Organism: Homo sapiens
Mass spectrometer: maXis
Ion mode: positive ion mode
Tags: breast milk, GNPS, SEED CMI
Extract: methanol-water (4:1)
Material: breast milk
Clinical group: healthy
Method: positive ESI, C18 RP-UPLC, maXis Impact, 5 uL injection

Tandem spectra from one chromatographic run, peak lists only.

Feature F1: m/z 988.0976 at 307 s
STRONG (> 25 %): 183.147 198.122 205.118 211.144 226.119 323.171 436.258
MEDIUM (5–25 %): 226.158 511.293 862.473

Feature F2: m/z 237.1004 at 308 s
STRONG (> 25 %): 219.091 237.099
MEDIUM (5–25 %): 183.067 201.079
WEAK (≤ 5 %): 105.034 146.995 165.005 178.128 214.998 220.090

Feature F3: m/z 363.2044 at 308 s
STRONG (> 25 %): 237.101
MEDIUM (5–25 %): 183.069 201.079 219.092 238.103 255.111

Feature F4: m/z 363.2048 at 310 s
STRONG (> 25 %): 237.101
MEDIUM (5–25 %): 183.070 201.074 219.088 238.101 255.112
WEAK (≤ 5 %): 202.085 307.197

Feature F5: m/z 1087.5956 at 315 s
STRONG (> 25 %): 183.149 211.146 226.119 245.130 268.126 286.143 323.176 381.219 399.221 624.372

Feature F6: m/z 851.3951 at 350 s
STRONG (> 25 %): 437.190
MEDIUM (5–25 %): 110.073 129.102 192.946 239.174 438.198 452.966 552.270 601.823 648.086

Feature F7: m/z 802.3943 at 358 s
STRONG (> 25 %): 337.275 556.303
MEDIUM (5–25 %): 140.068 152.069 170.080 294.072 338.274 538.296 557.311 586.313

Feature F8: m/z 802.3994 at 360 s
STRONG (> 25 %): 337.273 556.301
MEDIUM (5–25 %): 152.073 188.090 220.036 338.279 538.286 557.302 604.328 802.409

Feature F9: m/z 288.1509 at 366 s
STRONG (> 25 %): 247.123 265.132
MEDIUM (5–25 %): 211.099 229.111 248.120 266.136 283.146
WEAK (≤ 5 %): 250.156

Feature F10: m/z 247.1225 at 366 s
STRONG (> 25 %): 211.098 247.120
MEDIUM (5–25 %): 116.003 146.995 163.096 167.033 213.133 228.120 229.116 229.143

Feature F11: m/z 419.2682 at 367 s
STRONG (> 25 %): 247.121 265.132
MEDIUM (5–25 %): 211.100 229.111 266.135 283.142
WEAK (≤ 5 %): 248.125

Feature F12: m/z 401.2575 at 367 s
STRONG (> 25 %): 247.123 265.132
MEDIUM (5–25 %): 211.100 229.110 249.154 266.137 283.144

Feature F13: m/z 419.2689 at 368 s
STRONG (> 25 %): 247.122 265.132
MEDIUM (5–25 %): 211.100 229.111 248.121 266.134 283.142

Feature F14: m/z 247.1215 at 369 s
STRONG (> 25 %): 247.122
MEDIUM (5–25 %): 84.957 98.979 146.999 151.135 195.127 211.097 213.080 217.038 229.107

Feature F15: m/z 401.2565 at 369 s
STRONG (> 25 %): 247.122 265.132
MEDIUM (5–25 %): 229.080 229.107 249.155 283.144

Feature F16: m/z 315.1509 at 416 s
STRONG (> 25 %): 275.153 293.162
MEDIUM (5–25 %): 105.031 149.060 174.991 189.008 239.132 257.142 276.153 309.139

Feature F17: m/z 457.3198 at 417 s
STRONG (> 25 %): 257.142 275.153 293.163
MEDIUM (5–25 %): 239.132 276.157 277.186 294.169 311.175

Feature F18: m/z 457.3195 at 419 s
STRONG (> 25 %): 275.153 293.165
MEDIUM (5–25 %): 239.131 257.142 276.158 294.165
WEAK (≤ 5 %): 311.176

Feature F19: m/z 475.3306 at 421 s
STRONG (> 25 %): 275.152 293.164
MEDIUM (5–25 %): 257.143 276.155 294.167 311.174
WEAK (≤ 5 %): 240.134

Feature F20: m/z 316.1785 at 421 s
STRONG (> 25 %): 257.140 275.154 293.166
MEDIUM (5–25 %): 105.035 149.061 239.131 240.136 276.151 294.174
WEAK (≤ 5 %): 161.137

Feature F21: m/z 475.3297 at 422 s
STRONG (> 25 %): 275.152 293.162
MEDIUM (5–25 %): 239.131 257.143 276.159 294.167 311.177

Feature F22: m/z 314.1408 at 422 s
STRONG (> 25 %): 149.060 257.142 275.153 293.165
MEDIUM (5–25 %): 95.087 105.032 134.995 153.018 239.133 276.156

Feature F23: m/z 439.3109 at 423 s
STRONG (> 25 %): 275.153 293.167
MEDIUM (5–25 %): 98.987 239.130 257.144 275.228 276.151 294.167 307.160 311.172

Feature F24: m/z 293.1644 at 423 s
STRONG (> 25 %): 275.152 293.163
MEDIUM (5–25 %): 239.131 257.143 276.152

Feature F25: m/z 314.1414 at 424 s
STRONG (> 25 %): 149.058 275.152 293.163
MEDIUM (5–25 %): 105.034 144.997 205.071 239.132 257.142 276.160 311.176

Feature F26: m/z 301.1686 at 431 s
STRONG (> 25 %): 265.149 283.158 301.169
MEDIUM (5–25 %): 284.162
WEAK (≤ 5 %): 165.005 266.152

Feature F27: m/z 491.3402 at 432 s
STRONG (> 25 %): 283.158 301.169
MEDIUM (5–25 %): 265.144 284.162 302.171
WEAK (≤ 5 %): 266.152

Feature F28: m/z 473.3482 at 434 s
STRONG (> 25 %): 167.023 217.125 223.049 285.172 303.184 322.226 359.209 377.221
MEDIUM (5–25 %): 149.012 321.194

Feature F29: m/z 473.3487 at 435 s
STRONG (> 25 %): 167.024 223.048 285.172 285.245 303.184 321.197 322.225 359.211 377.224
MEDIUM (5–25 %): 149.011

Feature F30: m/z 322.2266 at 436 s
STRONG (> 25 %): 167.021 267.163 285.173 301.169 303.183
MEDIUM (5–25 %): 131.002 149.016 170.991 223.047 299.128

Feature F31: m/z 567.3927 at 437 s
STRONG (> 25 %): 301.167 303.183 321.194
MEDIUM (5–25 %): 267.163 283.160 285.172 302.167 304.186 359.210 567.393

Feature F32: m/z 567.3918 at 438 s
STRONG (> 25 %): 285.174 303.183 321.197
MEDIUM (5–25 %): 265.150 267.162 283.155 301.168 304.187 322.191 567.394

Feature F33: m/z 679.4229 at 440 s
STRONG (> 25 %): 303.185 359.210
MEDIUM (5–25 %): 285.177 304.190 315.166 333.175 341.205 375.246 377.218 569.406

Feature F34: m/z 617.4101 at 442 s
STRONG (> 25 %): 315.164 316.164 333.171 334.177
MEDIUM (5–25 %): 246.996 321.235 475.993 477.995 521.137 562.003

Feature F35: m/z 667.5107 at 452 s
STRONG (> 25 %): 337.102 339.249 351.250
MEDIUM (5–25 %): 311.191 339.112 340.250 352.256 355.220 367.196 622.038

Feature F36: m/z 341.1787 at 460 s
STRONG (> 25 %): 341.178
MEDIUM (5–25 %): 119.060 153.007 173.047 205.052 241.074 269.108 325.207
WEAK (≤ 5 %): 185.060 242.075

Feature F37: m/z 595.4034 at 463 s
STRONG (> 25 %): 317.179 335.189
MEDIUM (5–25 %): 318.182 336.193

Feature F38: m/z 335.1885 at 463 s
STRONG (> 25 %): 317.179 335.189
MEDIUM (5–25 %): 140.984 174.990 185.008 189.004 191.003 225.040 318.185 319.198

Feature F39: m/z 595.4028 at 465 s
STRONG (> 25 %): 317.179 335.189
MEDIUM (5–25 %): 318.182 336.193

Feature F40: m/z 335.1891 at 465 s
STRONG (> 25 %): 130.999 140.982 317.179 318.183 335.188
MEDIUM (5–25 %): 128.984 149.014 149.060 185.009 203.020

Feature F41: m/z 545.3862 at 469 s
STRONG (> 25 %): 317.180 335.190
MEDIUM (5–25 %): 318.184 336.190
WEAK (≤ 5 %): 353.203

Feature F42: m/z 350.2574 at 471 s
STRONG (> 25 %): 167.024 313.207 331.217
MEDIUM (5–25 %): 112.026 131.002 223.046 295.191 327.155 329.210 332.221

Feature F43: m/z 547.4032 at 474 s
STRONG (> 25 %): 311.189 329.200
MEDIUM (5–25 %): 293.180 294.179 312.192 330.204

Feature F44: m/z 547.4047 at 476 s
STRONG (> 25 %): 293.180 311.191 312.195 329.200
MEDIUM (5–25 %): 216.017 231.149 330.208
WEAK (≤ 5 %): 277.209 361.212 390.336

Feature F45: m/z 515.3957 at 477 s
STRONG (> 25 %): 167.021 223.049 231.142 295.196 331.217 350.255 350.760 387.245 405.253
MEDIUM (5–25 %): 349.226

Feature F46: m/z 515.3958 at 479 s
STRONG (> 25 %): 167.023 223.048 231.143 313.205 331.216 332.216 350.255 350.762 387.243 405.249

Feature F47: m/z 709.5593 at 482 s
STRONG (> 25 %): 353.266 379.281
MEDIUM (5–25 %): 184.074 343.192 354.271 380.286
WEAK (≤ 5 %): 361.206

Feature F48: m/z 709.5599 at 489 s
STRONG (> 25 %): 353.267 379.282
MEDIUM (5–25 %): 354.272 369.205 380.284 381.287

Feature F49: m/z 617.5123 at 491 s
STRONG (> 25 %): 334.168 335.167 617.513
MEDIUM (5–25 %): 189.002 203.023 336.169 337.165 339.165 353.176 540.010

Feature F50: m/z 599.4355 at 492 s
STRONG (> 25 %): 337.206
MEDIUM (5–25 %): 319.195 320.198 338.209 339.213 355.217 356.218

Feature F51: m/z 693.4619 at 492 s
STRONG (> 25 %): 189.005 203.021 335.158 337.107 337.169 339.166 355.193 413.215
MEDIUM (5–25 %): 239.055 354.190

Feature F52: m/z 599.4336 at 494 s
STRONG (> 25 %): 319.195 337.205 355.213
MEDIUM (5–25 %): 334.167 335.167 338.211 370.210 379.285 497.282
WEAK (≤ 5 %): 313.274

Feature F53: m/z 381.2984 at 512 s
STRONG (> 25 %): 131.000 140.984 149.011 157.017 170.995 174.989 185.011 189.006 199.026 203.022

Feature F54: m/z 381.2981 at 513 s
STRONG (> 25 %): 131.001 153.019 167.038 170.998 174.990 185.011 189.006 190.999 199.027 203.021

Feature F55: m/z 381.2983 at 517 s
STRONG (> 25 %): 131.000 170.995 174.989 176.984 181.053 185.010 187.004 189.006 199.024 203.022

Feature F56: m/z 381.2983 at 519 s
STRONG (> 25 %): 131.000 143.000 157.015 170.995 174.990 185.011 189.006 191.002 199.027 203.021

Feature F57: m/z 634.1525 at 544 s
STRONG (> 25 %): 634.152
MEDIUM (5–25 %): 89.059 107.084 170.023 224.068 226.046 356.067 358.073 359.063 367.249

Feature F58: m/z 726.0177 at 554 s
STRONG (> 25 %): 117.090 184.076 337.104 337.275 389.264 505.338 542.495 563.379 621.411 666.489

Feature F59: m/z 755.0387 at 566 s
STRONG (> 25 %): 115.075 117.088 184.074 389.245 447.295 505.345 563.388 617.510 621.415 679.461

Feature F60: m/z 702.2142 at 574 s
STRONG (> 25 %): 184.072 223.063 225.042 285.011 299.062 355.069 356.070 359.028
MEDIUM (5–25 %): 371.101 429.089

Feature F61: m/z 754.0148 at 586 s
STRONG (> 25 %): 115.077 117.096 175.131 361.273 417.254 475.288 477.308 533.328 591.361 649.421

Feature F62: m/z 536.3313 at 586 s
STRONG (> 25 %): 253.043 282.278 309.105 365.168
MEDIUM (5–25 %): 281.296 310.111 327.117 366.172 383.182 421.227

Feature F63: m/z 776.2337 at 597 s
STRONG (> 25 %): 223.064 299.062 355.070 356.074 359.029
MEDIUM (5–25 %): 281.054 285.012 357.070 371.103 429.088

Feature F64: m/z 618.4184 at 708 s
STRONG (> 25 %): 116.000 203.137 208.958 247.204 274.946 335.262 351.006 477.985 540.007 558.011

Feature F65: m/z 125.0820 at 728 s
STRONG (> 25 %): 107.064 123.091 125.086
MEDIUM (5–25 %): 84.063 110.085 123.123
